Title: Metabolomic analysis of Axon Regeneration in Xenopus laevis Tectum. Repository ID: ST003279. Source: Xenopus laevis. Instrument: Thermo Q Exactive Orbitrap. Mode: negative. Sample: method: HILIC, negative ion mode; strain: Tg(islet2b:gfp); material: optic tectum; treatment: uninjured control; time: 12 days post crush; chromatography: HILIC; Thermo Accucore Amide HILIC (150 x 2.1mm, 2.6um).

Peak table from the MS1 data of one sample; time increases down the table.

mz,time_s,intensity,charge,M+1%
159.8685,75,1.1e4,-,-
231.9316,75,9.6e3,-,-
168.8863,75,8.5e3,-,-
196.9466,75,7.1e3,-,-
189.9309,75,6.8e3,-,-
187.8557,75,5.3e3,-,-
157.8622,75,4.9e3,-,-
161.8491,75,4.8e3,-,-
186.8636,75,4.6e3,-,-
110.9746,75,4.2e3,-,-
175.9806,76,7.6e3,-,-
119.9459,76,7.4e3,-,-
264.9347,76,6.6e3,-,-
123.9009,76,5.1e3,-,-
180.8778,76,4.8e3,-,-
178.9766,77,4.2e4,-,-
162.9816,77,2.5e4,-,-
114.0163,77,1.8e4,-,-
148.9516,77,1.6e4,-,-
352.0729,77,8.9e3,-,-
164.8353,78,7.6e4,-,-
157.8715,78,7.3e4,-,-
68.9945,78,7.0e4,-,-
186.0015,78,5.9e4,-,-
186.8971,78,4.7e4,-,-
157.8703,78,3.4e4,-,-
239.9036,78,3.3e4,-,-
180.8991,78,2.7e4,-,-
227.7938,78,2.6e4,-,-
146.9650,78,2.6e4,-,-
197.8893,78,2.6e4,-,-
224.9087,78,2.5e4,-,-
146.9378,78,2.5e4,-,-
207.9183,78,2.4e4,-,-
245.8948,78,2.4e4,-,-
178.8798,78,2.1e4,-,-
255.7707,78,1.8e4,-,-
265.8776,78,1.8e4,-,-
112.9824,78,1.7e4,-,-
292.8966,78,1.7e4,-,-
112.9865,78,1.7e4,-,-
246.8051,78,1.5e4,-,-
253.7728,78,1.4e4,-,-
188.8942,78,1.4e4,-,-
216.8838,78,1.3e4,-,-
244.8068,78,1.3e4,-,-
240.9021,78,1.3e4,-,-
213.9164,78,1.2e4,-,-
199.8865,78,1.2e4,-,-
210.8837,78,1.2e4,-,-
122.8929,78,1.1e4,-,-
258.9161,78,1.1e4,-,-
195.9056,78,1.0e4,-,-
213.8828,78,9.7e3,-,-
316.9483,78,9.6e3,-,-
159.8860,78,8.7e3,-,-
313.7366,78,7.9e3,-,-
210.8670,78,7.8e3,-,-
182.8961,78,7.6e3,-,-
235.9261,78,7.0e3,-,-
275.9062,78,6.8e3,-,-
214.8743,78,6.5e3,-,-
188.9327,78,6.2e3,-,-
315.7344,78,6.1e3,-,-
240.8553,78,5.9e3,-,-
248.8024,78,5.6e3,1,28
170.8834,78,5.5e3,-,-
384.9360,78,5.4e3,-,-
214.8854,78,5.4e3,-,-
229.7910,78,4.6e3,-,-
125.8992,78,4.5e3,-,-
216.8893,78,4.2e3,-,-
242.8960,78,4.1e3,-,-
197.8129,80,1.6e4,-,-
226.8237,81,3.5e4,1,3
139.0010,81,3.4e4,-,-
195.8056,81,1.6e4,-,-
195.8063,81,1.3e4,-,-
251.8459,81,1.2e4,-,-
105.9592,81,7.0e3,-,-
144.9909,81,6.8e3,-,-
179.8412,81,5.0e3,-,-
107.9927,82,4.7e4,-,-
92.0058,82,2.7e4,-,-
249.8488,82,1.5e4,-,-
93.0067,82,1.1e4,-,-
195.8157,82,1.1e4,-,-
138.0046,82,1.0e4,-,-
158.8458,85,1.1e4,-,-
241.7578,85,1.0e4,-,-
197.8142,85,6.8e3,-,-
195.8040,85,5.5e3,-,-
112.9823,86,8.5e3,-,-
191.8545,88,3.7e4,-,-
173.0906,90,3.1e4,-,-
107.9927,92,4.8e4,-,-
92.0058,92,3.4e4,-,-
139.0010,92,3.2e4,-,-
112.9869,92,9.0e3,-,-
221.8002,93,6.3e4,-,-
